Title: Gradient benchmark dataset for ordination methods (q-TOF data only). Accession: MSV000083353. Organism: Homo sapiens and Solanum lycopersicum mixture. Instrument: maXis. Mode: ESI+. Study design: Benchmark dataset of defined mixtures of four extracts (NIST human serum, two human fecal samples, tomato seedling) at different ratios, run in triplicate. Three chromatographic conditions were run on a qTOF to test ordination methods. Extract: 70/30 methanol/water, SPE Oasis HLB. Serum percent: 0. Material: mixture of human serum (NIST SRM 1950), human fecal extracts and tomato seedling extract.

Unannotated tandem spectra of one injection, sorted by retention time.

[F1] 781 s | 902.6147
strong (>30%): 492.313 493.317
medium (5-30%): 339.269 357.280 494.321
weak (<5%): 321.259 340.274 358.282 510.326 884.611

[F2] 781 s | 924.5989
strong (>30%): 924.599
medium (5-30%): 921.997
weak (<5%): 165.093 197.081 233.087 444.945 492.307 532.307 533.298 923.013

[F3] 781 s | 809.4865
strong (>30%): 184.073
medium (5-30%): 180.102 303.171
weak (<5%): 185.073 297.120 461.192 489.305 501.311 586.280 791.469

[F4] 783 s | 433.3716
strong (>30%): 151.075 165.090 166.094 191.107
medium (5-30%): 109.101 137.089 149.089 152.081 167.097 205.119

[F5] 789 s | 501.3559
strong (>30%): 483.346 501.356
medium (5-30%): 237.041 255.213 419.348 441.330 484.298 484.344 498.373 499.380

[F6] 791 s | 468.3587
strong (>30%): 186.065 468.358
medium (5-30%): 187.068 305.283
weak (<5%): 160.072 187.039 188.077 204.077 285.185 465.376

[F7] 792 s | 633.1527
strong (>30%): 633.151
medium (5-30%): 223.062 225.045 285.012 299.061 300.062 301.064 355.076 356.068 357.073

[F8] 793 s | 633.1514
strong (>30%): 633.150
medium (5-30%): 223.065 224.065 299.064 301.061 357.066
weak (<5%): 225.059 287.006 355.070 356.070

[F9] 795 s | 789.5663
strong (>30%): 789.562
medium (5-30%): 184.072 415.283
weak (<5%): 185.081 357.280 358.280 359.284 397.271 398.274 416.284

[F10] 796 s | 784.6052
strong (>30%): 184.074 357.279 358.284
medium (5-30%): 339.268
weak (<5%): 185.078 189.164 195.137 201.165 215.175 247.165

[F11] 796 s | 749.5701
strong (>30%): 357.277
medium (5-30%): 149.004 163.146 184.078 215.178 235.173 247.169 339.267 340.268 358.278

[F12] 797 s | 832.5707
strong (>30%): 313.272
medium (5-30%): 184.075 262.249 280.265 314.287 360.226 422.327 423.335 672.500 673.506

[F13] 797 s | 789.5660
strong (>30%): 184.074 789.564
medium (5-30%): 185.078 415.279 787.555
weak (<5%): 357.275 358.277 397.274 432.282 787.498

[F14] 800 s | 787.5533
strong (>30%): 184.074 787.556
medium (5-30%): 185.077
weak (<5%): 147.096 185.044 186.078 189.157 413.273 414.285 415.274

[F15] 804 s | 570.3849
strong (>30%): 182.052 250.116
medium (5-30%): 183.050 194.051 196.066 311.293 502.327 514.328 568.572 570.382

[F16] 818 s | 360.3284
strong (>30%): 360.323
medium (5-30%): 98.048 105.072 109.101 152.111 165.120 170.082 306.302
weak (<5%): 107.084 332.340

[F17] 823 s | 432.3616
strong (>30%): 151.075 152.081 164.082 189.091 191.105
medium (5-30%): 121.062 177.091 203.104 205.122 217.120

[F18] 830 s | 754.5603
strong (>30%): 754.562
medium (5-30%): 184.075
weak (<5%): 157.097 357.201 436.276 454.301 464.276 679.520 736.534 737.551

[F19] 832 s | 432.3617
strong (>30%): 151.076 191.107
medium (5-30%): 135.081 152.082 164.085 177.089 189.091 192.110 203.108 205.123

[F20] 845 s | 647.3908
strong (>30%): 282.280 334.082
medium (5-30%): 197.134 208.062 283.282 357.284 508.512 615.352 616.355 647.384

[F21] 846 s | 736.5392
strong (>30%): 736.530
medium (5-30%): 184.073 264.269 282.278 300.294 536.509 554.512 555.518 572.512
weak (<5%): 283.288

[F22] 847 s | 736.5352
strong (>30%): 736.533
medium (5-30%): 184.073 282.283
weak (<5%): 185.078 300.287 320.252 482.314 554.515 555.521 572.534

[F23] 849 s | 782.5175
strong (>30%): 184.072 210.221
medium (5-30%): 228.230 238.254 266.288 284.302 286.069 452.237 480.265 508.304

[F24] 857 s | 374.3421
strong (>30%): 374.341
medium (5-30%): 81.037 109.104 112.075 113.081 151.077 165.118 180.111 346.347
weak (<5%): 191.033

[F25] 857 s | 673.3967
strong (>30%): 308.295
medium (5-30%): 288.040 309.296 334.083 641.374
weak (<5%): 195.003 217.197 316.072 355.260 642.370

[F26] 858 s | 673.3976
strong (>30%): 308.296
medium (5-30%): 288.041 309.299 334.083 641.372
weak (<5%): 184.073 336.085 355.256 642.372 643.377

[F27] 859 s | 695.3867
strong (>30%): 552.535 553.537 695.377
medium (5-30%): 326.306 522.484 524.502 534.519 554.545 571.475 693.506

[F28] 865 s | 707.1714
strong (>30%): 707.167
medium (5-30%): 223.065 224.064 225.047 299.061 301.064 355.071 356.071 357.069 597.491

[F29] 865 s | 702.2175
strong (>30%): 223.064 285.010 299.062 355.070 356.070 359.028
medium (5-30%): 225.044 360.027 371.102 429.091

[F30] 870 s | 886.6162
strong (>30%): 494.328 495.332 884.597
medium (5-30%): 241.198 323.268 341.291 357.282 358.274 553.279 886.616

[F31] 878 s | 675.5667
strong (>30%): 309.260 337.253 355.261 357.275
medium (5-30%): 145.099 175.152 215.180 245.152 356.268 358.287

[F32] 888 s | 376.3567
strong (>30%): 376.354
medium (5-30%): 112.073 147.118 149.136 187.164 211.145 222.186 311.277 320.297 339.256

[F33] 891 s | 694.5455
strong (>30%): 321.242 323.253 397.272 414.294
medium (5-30%): 201.176 217.203 357.285 398.285 417.257 522.528

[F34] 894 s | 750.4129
strong (>30%): 709.377 710.387 711.381
medium (5-30%): 712.381
weak (<5%): 285.151 575.503 693.342 709.237 710.296 713.374

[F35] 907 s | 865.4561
strong (>30%): 697.535 698.541
medium (5-30%): 323.253 699.536
weak (<5%): 181.118 217.082 219.095 398.271 699.469 700.537

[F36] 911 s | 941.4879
strong (>30%): 773.571 774.574
medium (5-30%): 175.135 775.569 895.479
weak (<5%): 245.093 415.285 697.362 771.551 896.508

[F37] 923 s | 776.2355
strong (>30%): 223.063 285.012 299.063 355.070 356.072 357.066 359.029
medium (5-30%): 225.045 371.107 429.093

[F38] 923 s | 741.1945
strong (>30%): 239.096 299.062 359.026
medium (5-30%): 149.044 167.055 225.043 300.065 301.062 355.070 415.034

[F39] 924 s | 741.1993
strong (>30%): 167.056 239.096 299.063 359.031
medium (5-30%): 225.044 281.051 300.064 344.978 355.070 415.039

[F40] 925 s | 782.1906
strong (>30%): 184.073 782.186
medium (5-30%): 225.063 299.057 300.064 355.070 356.072 357.067 358.070 361.023

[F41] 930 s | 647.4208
strong (>30%): 535.295 647.424
medium (5-30%): 154.074 308.055 345.172 396.206 441.275 479.232 536.303 591.361

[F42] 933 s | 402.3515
strong (>30%): 136.052 137.060 138.066 177.092
medium (5-30%): 149.058 150.067 163.076 178.097 192.116 402.348

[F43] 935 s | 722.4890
strong (>30%): 495.263 551.329 552.326 607.388 663.452
medium (5-30%): 439.202 496.269 608.391 664.454 685.428

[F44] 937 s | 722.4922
strong (>30%): 495.267 496.270 551.330 552.333 607.392
medium (5-30%): 439.205 608.396 663.456 664.460 685.438

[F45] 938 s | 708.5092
strong (>30%): 495.263 551.330 552.332 607.391 663.456
medium (5-30%): 134.981 439.205 496.272 608.389 664.445

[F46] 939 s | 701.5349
strong (>30%): 401.265 701.532
medium (5-30%): 402.270 575.507
weak (<5%): 134.985 299.232 323.254 403.266 593.413 699.515

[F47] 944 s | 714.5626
strong (>30%): 339.268 414.301 415.306
medium (5-30%): 213.159 215.181 229.158 304.194 321.255 322.258 340.274

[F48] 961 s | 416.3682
strong (>30%): 151.075 191.106
medium (5-30%): 119.087 150.068 152.080 177.090 416.366
weak (<5%): 159.118 163.115 164.080

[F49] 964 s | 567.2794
strong (>30%): 236.238 438.344
medium (5-30%): 224.237 237.240 254.247 282.278 299.302 310.308 311.318 439.352

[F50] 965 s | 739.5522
strong (>30%): 739.546
medium (5-30%): 165.089 181.081 304.260 461.281 462.293 463.285 511.282 571.468 638.523

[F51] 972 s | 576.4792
strong (>30%): 334.241 352.250
medium (5-30%): 95.088 124.009 151.147 179.179 252.267 277.257 278.256 335.252

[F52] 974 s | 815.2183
strong (>30%): 167.055 225.047 239.097 281.051 285.008 299.065 300.059 355.068 356.070 359.028

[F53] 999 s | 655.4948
strong (>30%): 282.279 375.247 655.488
medium (5-30%): 264.262 277.255 283.301 295.148 341.153 376.269 402.283

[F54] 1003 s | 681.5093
strong (>30%): 401.268 681.505
medium (5-30%): 402.270 403.282 571.462
weak (<5%): 105.071 113.063 125.021 149.133 401.201
